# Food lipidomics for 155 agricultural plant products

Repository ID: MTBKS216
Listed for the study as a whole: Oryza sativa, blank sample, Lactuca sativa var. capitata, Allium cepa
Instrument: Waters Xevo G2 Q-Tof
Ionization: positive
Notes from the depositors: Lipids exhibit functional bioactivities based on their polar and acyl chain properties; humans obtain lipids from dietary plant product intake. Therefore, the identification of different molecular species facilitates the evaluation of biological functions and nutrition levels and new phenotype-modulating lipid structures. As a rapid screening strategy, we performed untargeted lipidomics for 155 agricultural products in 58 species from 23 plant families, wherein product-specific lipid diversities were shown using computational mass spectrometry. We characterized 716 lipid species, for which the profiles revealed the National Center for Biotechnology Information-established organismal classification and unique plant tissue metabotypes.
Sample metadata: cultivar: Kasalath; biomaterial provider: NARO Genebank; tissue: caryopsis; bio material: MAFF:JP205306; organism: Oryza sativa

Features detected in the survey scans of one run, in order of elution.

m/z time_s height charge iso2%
444.4073 401 6.0e2 - -
211.1403 401 1.1e3 - -
185.1187 401 6.8e2 - -
201.1130 402 9.6e2 - -
271.1493 402 7.7e2 - -
144.9832 402 6.8e2 - -
668.6309 402 6.6e2 - -
253.1392 402 6.6e2 - -
237.1606 402 5.9e2 - -
953.7958 402 9.0e2 - -
267.1522 402 7.8e2 - -
213.1481 402 7.4e2 - -
153.0927 402 6.6e2 - -
171.1002 402 7.2e2 - -
519.3038 402 6.6e2 - -
886.7355 402 1.0e3 - -
1050.8072 402 6.9e2 - -
413.2660 403 8.5e2 - -
211.1288 403 8.4e2 - -
253.1795 403 8.3e2 - -
851.6651 403 6.7e2 - -
237.1763 403 6.4e2 - -
139.0465 403 6.3e2 - -
420.3176 403 1.4e3 - -
171.1496 403 1.1e3 - -
239.1290 403 6.8e2 - -
847.7039 403 9.3e2 - -
205.0871 403 8.3e2 - -
288.1731 403 6.2e2 - -
211.0971 403 7.3e2 - -
244.1564 403 7.2e2 - -
918.7107 403 6.8e2 - -
185.1171 404 8.6e2 - -
1051.8278 404 7.8e2 - -
215.1301 404 6.1e2 - -
183.1041 405 1.2e3 - -
225.1049 405 8.3e2 - -
253.1417 405 6.7e2 - -
846.7092 405 1.1e3 - -
261.1492 405 7.1e2 - -
101.0598 405 6.1e2 - -
858.7098 405 1.1e3 - -
187.1347 405 8.7e2 - -
864.7493 405 8.9e2 - -
889.7729 405 8.3e2 - -
519.2932 405 6.7e2 - -
774.2727 406 1.3e3 - -
274.1638 406 9.2e2 - -
267.1532 406 8.6e2 - -
629.6081 406 8.0e2 - -
195.1251 406 7.8e2 - -
829.7002 406 1.1e3 - -
371.3137 406 8.3e2 - -
130.1605 406 6.3e2 - -
889.7526 406 1.2e3 - -
211.1328 406 9.9e2 - -
864.7374 406 8.2e2 - -
197.1203 406 7.0e2 - -
399.3460 406 1.2e3 - -
171.1467 406 1.1e3 - -
211.1380 406 7.7e2 - -
955.8120 406 5.8e2 - -
444.4005 407 8.2e2 - -
227.1998 407 7.3e2 - -
615.5347 407 7.2e2 - -
269.2458 407 6.7e2 - -
157.0850 407 1.1e3 - -
151.1003 407 7.8e2 - -
260.1460 407 6.8e2 - -
652.6672 407 6.8e2 - -
213.1138 407 9.1e2 - -
171.1026 407 8.9e2 - -
931.7585 407 8.1e2 - -
919.7175 407 8.1e2 - -
155.1081 407 6.2e2 - -
123.0846 408 8.4e2 - -
444.4063 408 8.1e2 - -
906.7645 408 7.2e2 - -
726.6666 408 7.2e2 - -
680.6321 408 7.1e2 - -
114.0941 408 6.1e2 - -
695.6263 408 9.4e2 - -
891.7722 408 9.2e2 - -
141.0891 408 5.8e2 - -
864.7686 408 7.3e2 - -
720.6650 408 6.1e2 - -
420.3178 408 1.3e3 - -
239.1344 408 8.0e2 - -
260.1492 408 6.7e2 - -
123.0799 408 6.5e2 - -
255.1605 409 8.3e2 - -
304.1754 409 8.2e2 - -
115.0768 409 7.2e2 - -
225.1100 409 6.7e2 - -
269.2422 409 6.3e2 - -
399.3451 410 1.1e3 - -
229.1461 410 8.1e2 - -
930.7550 410 7.9e2 - -
862.7448 410 7.1e2 - -
880.7642 410 6.6e2 - -
193.1417 410 9.9e2 - -
905.7452 410 8.3e2 - -
246.1693 410 7.9e2 - -
726.6861 410 7.6e2 - -
702.6802 411 8.6e2 - -
103.1127 411 7.0e2 - -
546.5247 411 9.6e2 - -
931.7892 412 1.5e3 1 -
891.7862 412 9.5e2 - -
244.1565 412 7.8e2 - -
932.7577 412 6.6e2 - -
865.6837 413 1.0e3 1 -
245.1347 413 7.3e2 - -
719.6403 413 6.9e2 - -
861.7170 413 1.4e3 - -
929.7938 413 1.3e3 - -
393.2961 413 8.1e2 - -
449.3397 413 6.2e2 - -
183.1007 414 1.7e3 - -
909.6896 415 1.1e3 - -
853.7285 415 8.1e2 - -
573.5383 415 7.9e2 - -
798.6491 415 7.4e2 1 -
139.0479 415 7.0e2 - -
935.6996 415 6.8e2 - -
880.7689 415 9.4e2 - -
955.8174 415 8.6e2 - -
919.7177 415 7.6e2 - -
195.1241 416 8.6e2 - -
845.7097 416 7.6e2 - -
167.1083 416 7.3e2 - -
171.1051 416 7.3e2 - -
280.1572 416 7.1e2 - -
399.3459 416 1.0e3 - -
956.8046 416 1.0e3 - -
449.3331 416 8.1e2 - -
244.1524 416 6.9e2 - -
902.7735 417 1.0e3 1 -
906.7938 417 6.0e2 - -
260.1505 417 7.7e2 - -
917.7907 418 1.1e3 1 -
956.8233 418 8.2e2 1 36
935.7175 418 8.2e2 - -
420.3303 418 6.1e2 - -
420.3137 418 1.5e3 - -
155.1053 418 7.3e2 - -
246.1708 418 6.0e2 - -
283.1538 419 6.2e2 - -
917.8046 419 9.7e2 - -
201.1173 419 7.1e2 - -
920.7415 420 1.1e3 1 -
860.7383 420 1.1e3 1 -
371.3123 420 9.5e2 - -
260.1473 420 8.7e2 - -
449.3375 420 8.1e2 - -
288.1776 420 7.4e2 - -
211.1358 420 1.5e3 - -
183.1024 420 1.2e3 - -
955.7819 420 7.3e2 - -
139.0432 420 7.1e2 - -
935.6991 420 1.2e3 - -
245.1393 420 6.3e2 - -
190.9579 421 1.6e3 - -
927.7687 421 7.7e2 - -
881.7481 421 1.0e3 - -
708.6521 421 7.4e2 1 -
932.8174 421 7.0e2 - -
157.0866 421 9.4e2 - -
861.7285 421 8.2e2 - -
293.1696 421 7.2e2 - -
288.1816 421 6.8e2 - -
197.1203 421 6.4e2 - -
217.1081 421 6.3e2 - -
205.0884 421 8.7e2 - -
173.1248 421 6.4e2 - -
1052.8422 422 6.1e2 - -
267.1554 422 1.0e3 - -
101.0608 422 8.9e2 - -
193.1449 422 1.0e3 - -
736.6525 422 1.0e3 - -
860.7273 422 1.5e3 - -
251.1828 422 1.4e3 - -
895.7173 422 9.3e2 - -
338.3392 422 8.5e2 - -
269.2449 422 8.1e2 - -
171.1013 422 8.0e2 - -
413.2713 422 6.5e2 - -
427.3786 423 1.6e3 - -
169.0868 423 1.6e3 - -
209.1144 423 7.3e2 - -
213.1130 423 1.0e3 - -
102.0923 423 6.4e2 - -
864.7727 423 1.5e3 - -
201.1136 423 9.1e2 - -
151.0987 423 8.2e2 - -
153.0903 423 5.9e2 - -
866.7695 424 9.5e2 - -
225.1121 424 7.9e2 - -
243.1219 424 7.4e2 - -
865.7540 424 1.0e3 - -
255.1972 424 7.1e2 - -
237.1663 424 6.7e2 - -
517.2961 424 6.1e2 - -
239.1290 424 7.4e2 - -
171.1496 425 1.4e3 - -
205.0836 425 1.0e3 - -
708.6249 425 6.9e2 - -
280.1663 425 6.2e2 - -
393.2883 425 6.0e2 - -
420.3128 425 1.4e3 - -
399.3411 425 1.3e3 - -
413.2655 425 1.0e3 - -
1035.8110 425 7.8e2 - -
103.1144 425 7.2e2 - -
197.1168 425 6.2e2 - -
908.7681 425 6.0e2 - -
151.0953 425 6.4e2 - -
123.0805 425 6.3e2 - -
428.3834 425 6.1e2 - -
958.8337 425 8.8e2 - -
111.0842 425 7.4e2 - -
906.8046 426 9.2e2 - -
1040.7930 426 8.8e2 - -
269.2448 426 7.1e2 - -
696.6613 426 1.2e3 - -
195.1271 426 8.3e2 - -
393.2955 426 6.0e2 - -
869.7299 426 1.1e3 - -
888.7529 426 8.1e2 - -
207.1597 426 8.0e2 - -
893.7978 426 6.9e2 - -
119.0903 426 6.6e2 - -
861.7574 426 6.4e2 - -
213.1504 426 6.2e2 - -
918.7926 426 1.1e3 - -
905.7900 426 9.7e2 - -
253.1809 426 9.0e2 - -
244.1589 426 8.2e2 - -
229.1433 426 7.5e2 - -
246.1709 426 6.9e2 - -
915.7612 426 6.9e2 - -
167.1066 426 6.8e2 - -
182.1909 426 5.9e2 - -
371.3108 427 9.1e2 - -
911.7324 427 8.2e2 - -
922.7540 427 7.7e2 - -
885.7037 427 6.8e2 - -
201.1117 427 6.4e2 - -
870.7133 427 1.1e3 - -
428.3753 427 6.4e2 - -
696.6458 427 1.3e3 1 -
906.2596 427 9.4e2 1 70
908.2391 427 9.0e2 - -
927.7378 427 8.7e2 - -
937.7149 427 7.2e2 - -
223.1400 427 6.6e2 - -
907.2536 427 8.5e2 1 -
958.8181 427 7.7e2 - -
1039.7541 428 6.3e2 - -
102.0912 428 5.9e2 - -
211.1326 428 1.3e3 - -
911.7096 428 1.0e3 - -
185.1159 428 9.7e2 - -
830.7197 428 6.0e2 - -
205.0883 428 1.2e3 - -
931.8085 428 9.6e2 - -
862.7397 428 9.1e2 - -
111.0890 428 6.7e2 - -
957.8033 428 6.2e2 - -
921.7509 429 1.2e3 - -
267.1526 429 7.5e2 - -
934.8078 429 6.9e2 - -
260.1421 429 6.6e2 - -
906.2482 429 6.1e2 - -
937.7292 429 9.7e2 - -
371.3151 429 7.6e2 - -
906.2793 429 6.6e2 - -
915.7671 429 1.4e3 - -
817.6113 429 8.1e2 - -
903.5129 429 7.0e2 - -
309.2099 429 6.2e2 - -
896.7310 429 1.1e3 1 -
682.6535 430 1.6e3 - -
129.1007 430 1.4e3 - -
683.6451 430 1.2e3 - -
824.7404 430 1.0e3 - -
919.8067 430 6.7e2 - -
183.0975 431 7.4e2 - -
244.1547 431 6.8e2 - -
895.7330 432 1.7e3 - -
918.7134 432 1.4e3 1 -
917.7040 432 1.3e3 - -
921.7305 432 9.7e2 - -
420.3144 433 9.4e2 - -
253.1763 433 7.4e2 - -
928.7746 433 6.3e2 - -
848.2775 434 1.3e3 - -
656.6297 434 1.1e3 - -
819.6231 434 9.2e2 - -
818.6221 434 8.8e2 - -
195.1206 434 7.5e2 - -
183.1367 434 6.6e2 - -
185.1169 434 5.9e2 - -
848.2922 435 1.2e3 - -
826.7623 435 6.7e2 - -
836.6407 436 1.7e3 - -
171.1505 436 1.1e3 - -
788.6791 436 9.8e2 - -
171.0994 436 8.5e2 - -
922.7395 436 7.8e2 - -
846.2901 436 1.7e3 - -
420.3206 436 1.5e3 - -
836.7320 436 1.2e3 - -
867.6835 436 8.4e2 - -
904.7844 436 7.4e2 - -
712.6550 436 7.0e2 - -
280.1648 436 6.7e2 - -
190.9585 436 1.4e3 - -
881.7579 436 1.0e3 1 -
239.1274 436 8.1e2 - -
193.1484 436 8.0e2 - -
141.0920 436 7.6e2 - -
371.3194 436 7.2e2 - -
847.3106 436 6.8e2 - -
847.2824 436 1.5e3 - -
867.7675 436 1.0e3 - -
155.1079 436 8.8e2 - -
269.1401 437 7.7e2 - -
957.8285 437 7.2e2 - -
183.1024 437 1.4e3 - -
413.2678 437 1.1e3 - -
193.1408 437 1.1e3 - -
921.7360 437 9.7e2 - -
957.8061 437 8.6e2 1 -
866.7480 437 7.7e2 - -
169.1193 437 7.3e2 - -
728.6421 437 7.1e2 - -
255.1244 437 6.2e2 - -
849.2899 437 6.1e2 - -
937.7138 437 6.0e2 - -
933.8173 437 1.3e3 - -
903.7726 438 9.5e2 - -
187.0991 438 8.6e2 - -
213.1115 438 7.9e2 - -
157.0889 438 9.0e2 - -
921.7648 438 7.8e2 - -
139.0495 438 5.9e2 - -
193.1447 438 1.2e3 - -
909.6993 438 8.5e2 1 -
846.3046 438 5.9e2 - -
183.0970 439 5.9e2 - -
795.6420 440 1.5e3 - -
908.8003 440 1.0e3 - -
444.4078 440 8.6e2 - -
841.6816 440 6.0e2 - -
1011.8116 440 1.6e3 - -
1015.7783 440 1.4e3 1 -
897.7506 440 1.4e3 - -
867.7814 440 6.7e2 - -
901.5233 441 1.4e3 - -
211.1371 441 1.2e3 - -
834.5874 441 9.3e2 - -
817.6110 441 1.7e3 1 -
904.5056 441 9.9e2 - -
928.7313 441 7.5e2 - -
201.1122 441 7.0e2 - -
197.0824 441 6.1e2 - -
795.6229 442 1.2e3 - -
826.6712 442 7.0e2 - -
225.1522 442 6.5e2 - -
209.1169 442 6.2e2 - -
237.1702 442 6.2e2 - -
833.5849 442 6.2e2 - -
827.6735 442 6.1e2 - -
902.5244 442 1.1e3 - -
255.1589 442 8.5e2 - -
157.0858 442 7.1e2 - -
935.7987 442 6.9e2 - -
944.8223 443 1.3e3 - -
894.7994 443 1.3e3 - -
939.7403 443 9.4e2 - -
751.6337 443 6.4e2 - -
393.2976 443 7.5e2 - -
934.8233 444 1.6e3 - -
768.6637 444 8.7e2 - -
188.9609 445 1.2e3 - -
750.6149 445 6.9e2 - -
267.1181 445 6.4e2 - -
867.7685 445 6.0e2 - -
923.7654 446 1.1e3 1 -
959.8236 446 8.0e2 - -
921.8103 446 7.6e2 - -
227.1290 446 1.6e3 - -
420.3159 446 1.4e3 - -
909.6936 446 1.1e3 - -
902.7667 446 9.4e2 1 -
293.1879 446 6.7e2 - -
897.7373 446 5.9e2 - -
903.7988 447 6.7e2 - -
399.3456 448 1.2e3 - -
